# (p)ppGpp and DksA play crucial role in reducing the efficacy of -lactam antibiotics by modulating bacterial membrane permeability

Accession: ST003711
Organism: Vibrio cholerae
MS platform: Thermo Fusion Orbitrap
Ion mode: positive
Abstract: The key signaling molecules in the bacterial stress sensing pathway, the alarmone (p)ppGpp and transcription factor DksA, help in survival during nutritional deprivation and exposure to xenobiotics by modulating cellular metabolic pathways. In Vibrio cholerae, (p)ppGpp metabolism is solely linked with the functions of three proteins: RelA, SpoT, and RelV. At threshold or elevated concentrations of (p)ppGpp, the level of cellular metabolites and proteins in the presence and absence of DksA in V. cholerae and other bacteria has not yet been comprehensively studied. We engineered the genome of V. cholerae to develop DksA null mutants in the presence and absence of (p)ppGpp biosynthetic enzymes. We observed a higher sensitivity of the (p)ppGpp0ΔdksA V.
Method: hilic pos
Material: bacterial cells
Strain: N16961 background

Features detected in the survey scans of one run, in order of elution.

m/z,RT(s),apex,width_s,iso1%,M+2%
336.6907,93,6.9e4,18,-,-
297.1327,93,5.4e4,23,-,-
338.6880,93,4.4e4,18,-,-
320.7167,93,4.1e4,19,-,-
412.6206,93,3.7e4,16,-,-
122.9246,93,3.5e4,21,-,-
468.5818,93,2.9e4,16,-,-
218.9433,93,2.7e4,25,-,-
408.6261,93,2.3e4,14,-,-
271.1307,93,2.2e4,32,-,-
151.0965,93,2.2e4,18,-,-
544.5117,93,1.7e4,14,-,-
340.6856,93,1.6e4,16,-,-
488.5504,93,1.5e4,16,-,-
558.4885,93,1.3e4,14,-,-
461.2729,93,1.1e4,16,-,-
739.5312,93,9.3e3,21,-,-
449.3487,93,8.6e3,12,-,-
497.5982,93,8.3e3,11,-,-
513.5721,93,8.1e3,11,-,-
505.1835,93,8.1e3,16,-,-
420.3192,93,7.6e3,16,-,-
321.0977,93,7.5e3,7,-,-
172.1526,93,7.5e3,48,-,-
421.3175,93,7.2e3,16,-,-
266.7530,93,6.8e3,14,-,-
435.6450,93,6.8e3,11,-,-
184.1445,93,6.5e3,27,-,-
419.6712,93,6.3e3,11,-,-
530.5351,93,6.2e3,11,-,-
234.9172,95,5.0e4,21,-,-
334.6934,95,4.6e4,18,-,-
410.6233,95,4.0e4,16,-,-
189.0524,95,3.5e4,14,-,-
244.7870,95,3.3e4,18,-,-
318.7196,95,2.9e4,19,-,-
313.2139,95,2.9e4,32,-,-
246.7840,95,2.8e4,18,-,-
322.7140,95,2.8e4,16,-,-
486.5532,95,2.5e4,14,-,-
470.5791,95,2.5e4,18,-,-
116.8910,95,2.1e4,19,-,-
202.2166,95,1.7e4,16,-,-
414.6180,95,1.6e4,18,-,-
236.9153,95,1.4e4,16,-,-
398.6438,95,1.3e4,14,-,-
220.9016,95,1.3e4,14,-,-
466.5844,95,1.2e4,18,-,-
284.8054,95,1.0e4,12,-,-
365.7072,95,9.2e3,12,-,-
324.7115,95,9.0e3,14,-,-
380.6724,95,9.0e3,14,-,-
511.5749,95,8.1e3,12,-,-
721.5064,95,7.3e3,16,-,-
636.4156,95,7.0e3,12,-,-
423.6658,95,6.7e3,12,-,-
622.4390,95,6.3e3,11,-,-
564.4807,95,5.9e3,11,-,-
262.7580,96,6.9e4,18,-,-
114.8939,96,6.0e4,19,-,-
138.9384,96,4.2e4,21,-,-
264.7555,96,3.3e4,18,-,-
394.6493,96,3.1e4,16,-,-
472.5765,96,1.6e4,16,-,-
361.7124,96,1.5e4,12,-,-
437.6422,96,1.4e4,12,-,-
69.0449,96,1.4e4,14,-,-
248.7813,96,1.3e4,14,-,-
289.1414,96,1.3e4,18,-,-
378.6753,96,1.2e4,18,-,-
454.6050,96,1.1e4,14,-,-
345.7385,96,1.1e4,12,-,-
618.4443,96,1.0e4,16,-,-
439.6399,96,1.0e4,12,-,-
116.0166,96,9.6e3,46,-,-
304.7428,96,9.5e3,18,-,-
430.2437,96,8.3e3,25,-,-
251.9494,96,8.0e3,11,-,-
134.0635,96,7.1e3,28,-,-
127.1231,96,6.6e3,16,-,-
168.1231,96,6.6e3,9,-,-
268.8315,96,6.6e3,12,-,-
302.7456,96,5.9e3,14,-,-
480.2805,96,5.9e3,18,-,-
231.0994,98,2.9e4,32,-,-
139.9148,98,2.6e4,16,-,-
287.7799,98,2.4e4,14,-,-
188.8253,98,2.2e4,21,-,-
289.7771,98,1.7e4,14,-,-
363.7097,98,1.7e4,14,-,-
213.8473,98,1.5e4,14,-,-
104.0707,98,1.4e4,14,-,-
562.4832,98,1.2e4,14,-,-
452.6077,98,1.2e4,14,-,-
347.7358,98,1.1e4,12,-,-
490.5479,98,9.7e3,11,-,-
170.8544,98,9.7e3,18,-,-
100.1122,98,8.8e3,41,-,-
215.8445,98,7.9e3,11,-,-
116.0529,98,7.8e3,42,-,-
